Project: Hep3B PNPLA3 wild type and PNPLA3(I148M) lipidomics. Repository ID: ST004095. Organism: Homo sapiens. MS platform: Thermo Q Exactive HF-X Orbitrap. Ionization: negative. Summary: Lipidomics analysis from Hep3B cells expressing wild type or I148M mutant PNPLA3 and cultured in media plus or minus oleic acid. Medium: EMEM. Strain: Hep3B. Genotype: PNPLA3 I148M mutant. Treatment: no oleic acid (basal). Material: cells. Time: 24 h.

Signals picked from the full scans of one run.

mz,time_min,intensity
1060.6499,17.03,7.6e4
970.6680,17.03,6.9e4
1689.3890,17.03,5.1e4
839.6192,17.03,5.0e4
1687.3873,17.03,4.5e4
743.6334,17.03,3.9e4
521.4940,17.03,3.8e4
848.6575,17.05,2.0e5
888.7168,17.05,9.3e4
244.9005,17.05,5.2e4
1089.6699,17.05,4.3e4
766.6182,17.06,2.3e5
954.6978,17.06,1.4e5
698.6312,17.06,1.4e5
771.6393,17.06,8.9e4
1021.6820,17.06,8.8e4
639.5927,17.06,4.0e4
1479.8922,17.08,2.2e5
496.4819,17.08,8.2e4
778.6113,17.08,7.2e4
312.1721,17.08,5.7e4
332.9220,17.08,4.1e4
831.5954,17.08,4.0e4
311.2230,17.08,3.9e4
983.7325,17.08,3.5e4
806.5981,17.09,2.7e5
825.6868,17.09,8.9e4
214.4710,17.09,8.2e4
297.1530,17.09,7.9e4
1366.9036,17.09,4.8e4
841.6284,17.09,3.7e4
920.6758,17.11,5.8e4
955.7007,17.11,5.7e4
953.6942,17.12,2.2e5
868.6057,17.12,2.2e5
847.6871,17.12,1.1e5
1292.8067,17.12,6.5e4
936.5928,17.12,6.2e4
1004.5800,17.12,3.8e4
764.6094,17.12,3.7e4
1178.8148,17.12,3.5e4
1009.7481,17.14,5.0e4
248.9451,17.14,4.3e4
385.9389,17.14,3.8e4
770.6069,17.14,3.7e4
838.6347,17.14,3.5e4
762.6000,17.18,1.7e5
696.6075,17.20,6.7e4
723.6261,17.20,5.4e4
690.6411,17.20,4.3e4
334.9974,17.20,3.7e4
668.6208,17.21,2.3e5
736.6109,17.21,2.1e5
804.6336,17.21,4.5e4
889.6748,17.22,1.1e5
848.6932,17.22,4.9e4
918.6178,17.24,1.6e5
915.6896,17.24,1.1e5
986.6087,17.24,5.3e4
714.5403,17.24,3.8e4
695.6387,17.27,6.5e4
890.6700,17.27,6.3e4
974.6747,17.27,5.0e4
985.6369,17.27,4.7e4
269.2124,17.27,4.0e4
914.6863,17.29,2.0e5
943.6530,17.29,1.1e5
778.6384,17.29,8.4e4
852.3894,17.29,3.8e4
867.0875,17.29,3.5e4
876.6438,17.30,2.1e5
989.6503,17.30,1.6e5
510.4973,17.30,9.4e4
1041.6601,17.30,6.2e4
1267.6155,17.30,5.3e4
1125.8498,17.30,4.8e4
816.6090,17.30,4.6e4
1079.6293,17.30,4.5e4
1028.8666,17.32,2.9e5
1063.6542,17.32,2.5e5
888.6704,17.32,1.9e5
1131.6411,17.32,1.3e5
1057.6376,17.32,1.2e5
1001.8414,17.32,1.1e5
1199.6291,17.32,9.5e4
1674.3816,17.32,8.3e4
741.5686,17.32,6.2e4
329.2334,17.32,5.4e4
1011.6407,17.32,5.4e4
211.0972,17.32,5.2e4
559.4399,17.32,4.5e4
584.5328,17.32,4.5e4
922.6903,17.32,4.2e4
229.9370,17.32,4.1e4
215.1286,17.32,4.0e4
535.5089,17.32,3.9e4
595.3261,17.32,3.7e4
1059.8897,17.33,2.6e5
991.9018,17.33,2.2e5
849.6622,17.33,1.5e5
